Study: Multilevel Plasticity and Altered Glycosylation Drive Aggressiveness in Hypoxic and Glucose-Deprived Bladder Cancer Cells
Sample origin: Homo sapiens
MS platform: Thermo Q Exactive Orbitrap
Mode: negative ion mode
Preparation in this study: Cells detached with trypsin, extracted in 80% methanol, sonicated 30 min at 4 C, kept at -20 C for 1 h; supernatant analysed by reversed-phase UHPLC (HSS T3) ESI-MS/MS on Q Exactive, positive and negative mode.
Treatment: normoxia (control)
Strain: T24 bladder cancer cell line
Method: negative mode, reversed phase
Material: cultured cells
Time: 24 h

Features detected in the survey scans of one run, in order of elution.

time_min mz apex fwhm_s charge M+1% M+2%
5.45 598.251 5.6e5 9 1 35 14
5.45 714.154 4.8e5 8 1 39 -
5.45 536.231 4.3e5 7 - - -
5.45 138.906 4.2e5 302 - - -
5.45 125.898 4.0e5 292 - - -
5.45 940.532 3.3e5 7 1 43 -
5.45 528.296 2.9e5 8 - - -
5.45 572.245 2.9e5 8 - - -
5.45 913.513 2.8e5 7 1 31 28
5.45 536.284 2.6e5 8 - - -
5.45 652.183 2.5e5 8 - - -
5.45 620.171 2.5e5 8 - - -
5.45 730.125 2.5e5 8 - - -
5.45 556.200 2.4e5 8 - - -
5.45 205.923 2.1e5 253 - - -
5.45 130.874 1.9e5 34 - - -
5.45 590.255 1.8e5 7 - - -
5.45 569.250 1.8e5 8 - - -
5.45 568.232 1.7e5 8 - - -
5.45 238.859 1.6e5 13 - - -
5.45 582.200 1.5e5 5 - - -
5.45 154.974 1.5e5 10 - - -
5.45 151.896 1.4e5 27 - - -
5.45 92.919 1.4e5 120 - - -
5.45 124.885 1.3e5 17 - - -
5.45 331.565 1.3e5 5 - - -
5.45 199.170 1.3e5 8 - - -
5.45 698.176 1.2e5 8 - - -
5.45 591.156 1.1e5 8 - - -
5.45 211.036 1.1e5 5 - - -
5.45 744.187 1.1e5 5 - - -
5.45 240.856 1.1e5 12 - - -
5.45 729.129 1.1e5 7 - - -
5.45 619.175 1.0e5 5 - - -
5.45 150.920 1.0e5 265 - - -
5.45 544.249 9.8e4 7 - - -
5.45 704.125 9.4e4 5 - - -
5.45 588.221 9.2e4 8 - - -
5.45 576.162 8.9e4 7 - - -
5.45 80.974 7.5e4 44 - - -
5.47 265.878 5.3e5 12 - - -
5.47 141.912 4.7e5 319 - - -
5.47 124.890 4.0e5 357 - - -
5.47 195.894 3.8e5 271 - - -
5.47 373.098 3.1e5 16 - - -
5.47 574.166 3.0e5 8 - - -
5.47 139.872 2.3e5 220 - - -
5.47 542.228 2.1e5 8 - - -
5.47 184.950 1.2e5 47 - - -
5.47 606.197 1.1e5 8 - - -
5.47 134.914 1.0e5 240 - - -
5.47 121.906 9.4e4 190 - - -
5.47 119.938 7.7e4 8 - - -
5.47 713.157 6.9e4 8 - - -
5.49 223.029 3.0e5 8 - - -
5.49 230.987 3.0e5 9 - - -
5.49 292.898 2.4e5 13 - - -
5.49 357.979 2.4e5 9 - - -
5.49 327.035 2.1e5 7 - - -
5.49 405.013 1.7e5 7 - - -
5.49 329.031 1.6e5 5 - - -
5.49 267.875 1.5e5 13 - - -
5.49 240.059 1.5e5 7 - - -
5.49 202.961 1.4e5 89 - - -
5.49 178.904 1.3e5 264 - - -
5.49 134.874 1.1e5 226 - - -
5.49 340.989 1.0e5 8 - - -
5.49 315.805 1.0e5 178 - - -
5.49 161.933 9.0e4 216 - - -
5.51 186.898 6.1e5 321 - - -
5.51 145.862 3.0e5 221 - - -
5.51 179.922 2.4e5 238 - - -
5.51 176.961 1.6e5 9 - - -
5.51 187.870 1.2e5 95 - - -
5.51 372.989 6.9e4 62 - - -
5.51 191.862 6.7e4 21 - - -
5.54 188.895 2.1e5 308 - - -
5.54 187.847 9.9e4 8 - - -
5.54 369.843 7.9e4 49 - - -
5.54 157.863 7.0e4 7 - - -
5.54 115.076 6.4e4 16 - - -
5.56 174.943 1.1e5 8 - - -
5.56 357.827 1.1e5 62 - - -
5.56 214.862 1.1e5 9 - - -
5.56 169.087 9.6e4 136 - - -
5.56 455.350 7.2e4 5 - - -
5.58 179.903 3.0e5 430 - - -
5.60 253.145 3.5e5 8 - - -
5.60 197.020 1.8e5 8 - - -
5.60 174.969 1.3e5 10 - - -
5.60 176.952 1.2e5 349 - - -
5.60 214.898 1.1e5 8 - - -
5.60 187.876 9.2e4 8 - - -
5.60 267.899 8.6e4 24 - - -
5.60 384.848 8.2e4 86 - - -
5.60 75.008 8.0e4 74 - - -
5.60 146.024 7.9e4 28 - - -
5.60 187.942 7.8e4 58 - - -
5.60 438.823 7.3e4 41 - - -
5.60 305.910 6.5e4 16 - - -
5.62 408.790 8.2e4 33 - - -
5.62 222.900 8.0e4 228 - - -
5.62 197.964 7.4e4 9 - - -
5.62 264.875 7.3e4 34 - - -
5.62 103.039 7.0e4 125 - - -
5.62 328.837 6.3e4 16 - - -
5.62 279.862 6.2e4 10 - - -
5.62 226.928 6.2e4 8 - - -
5.64 255.161 1.2e5 16 - - -
5.64 254.942 8.3e4 47 - - -
5.64 242.916 7.3e4 22 - - -
5.64 134.914 6.6e4 53 - - -
5.67 483.808 1.3e5 63 - - -
5.67 240.880 9.9e4 41 - - -
5.67 295.156 9.8e4 5 - - -
5.67 308.886 7.7e4 57 - - -
5.67 323.860 7.2e4 41 - - -
5.67 236.969 6.6e4 9 - - -
5.67 326.905 6.2e4 51 - - -
5.67 80.974 5.8e4 9 - - -
5.69 160.976 3.9e5 392 - - -
5.69 203.937 1.7e5 296 - - -
5.69 94.994 1.3e5 8 - - -
5.69 213.917 1.0e5 90 - - -
5.69 334.866 8.6e4 108 - - -
5.71 339.840 1.0e5 95 - - -
5.71 403.833 8.2e4 62 - - -
5.71 129.019 6.0e4 20 - - -
5.71 284.919 5.9e4 12 - - -
5.71 313.822 5.9e4 14 - - -
5.71 318.907 5.2e4 10 - - -
5.73 187.134 6.6e5 9 1 11 -
5.73 303.913 1.5e5 340 - - -
5.73 332.796 6.2e4 53 - - -
5.73 180.862 6.0e4 9 - - -
5.75 232.925 1.9e5 337 - - -
5.75 272.884 1.2e5 308 - - -
5.75 467.836 1.0e5 108 - - -
5.75 159.982 8.4e4 181 - - -
5.75 296.841 7.4e4 14 - - -
5.75 182.905 7.2e4 17 - - -
5.75 362.875 7.0e4 55 - - -
5.75 148.942 6.8e4 39 - - -
5.75 321.874 6.4e4 14 - - -
5.75 387.843 6.2e4 25 - - -
5.78 176.962 2.1e5 50 - - -
5.78 215.165 1.7e5 11 - - -
5.78 94.980 5.9e4 11 - - -
5.80 251.166 2.5e5 8 - - -
5.82 143.107 5.7e5 514 - - -
5.82 273.067 3.3e5 8 - - -
5.82 289.039 3.0e5 9 - - -
5.82 418.997 1.6e5 8 - - -
5.82 155.026 1.1e5 390 - - -
5.82 225.150 7.2e4 8 - - -
5.82 147.013 7.2e4 38 - - -
5.82 208.872 5.3e4 13 - - -
5.84 214.892 1.2e5 9 - - -
5.84 320.903 9.6e4 260 - - -
5.84 213.150 9.3e4 38 - - -
5.84 290.057 6.3e4 5 - - -
5.84 157.863 6.3e4 41 - - -
5.84 338.842 6.0e4 9 - - -
5.84 144.923 6.0e4 24 - - -
5.84 199.894 5.8e4 17 - - -
5.84 192.910 5.8e4 24 - - -
5.86 174.964 1.2e5 90 - - -
5.89 279.161 9.9e4 9 - - -
5.89 174.894 8.7e4 66 - - -
5.89 192.950 8.6e4 160 - - -
5.89 249.154 5.9e4 18 - - -
5.91 438.858 9.1e4 105 - - -
5.91 80.974 7.6e4 16 - - -
5.91 201.113 6.6e4 9 - - -
5.93 230.883 5.6e5 327 - - -
5.95 241.145 3.2e5 12 - - -
5.95 309.172 1.7e5 7 - - -
5.95 322.918 1.0e5 152 - - -
5.95 337.893 8.1e4 57 - - -
5.95 190.935 7.8e4 91 - - -
5.95 272.960 7.1e4 61 - - -
5.95 315.805 6.6e4 38 - - -
5.95 123.008 5.8e4 21 - - -
5.97 220.896 3.0e5 200 - - -
5.97 313.214 2.9e5 7 - - -
5.97 159.886 2.6e5 115 - - -
5.97 187.873 2.4e5 9 - - -
5.97 469.366 1.9e5 7 - - -
5.97 187.852 1.7e5 100 - - -
5.97 214.869 1.6e5 47 - - -
5.97 187.847 1.6e5 8 - - -
5.97 214.863 1.5e5 5 - - -
5.97 189.870 1.3e5 7 - - -
5.97 201.150 1.3e5 9 - - -
5.97 292.892 1.2e5 120 - - -
5.97 189.849 1.1e5 124 - - -
5.97 289.939 1.0e5 365 - - -
5.97 276.898 9.7e4 62 - - -
5.97 322.892 7.9e4 58 - - -
5.97 283.876 7.1e4 46 - - -
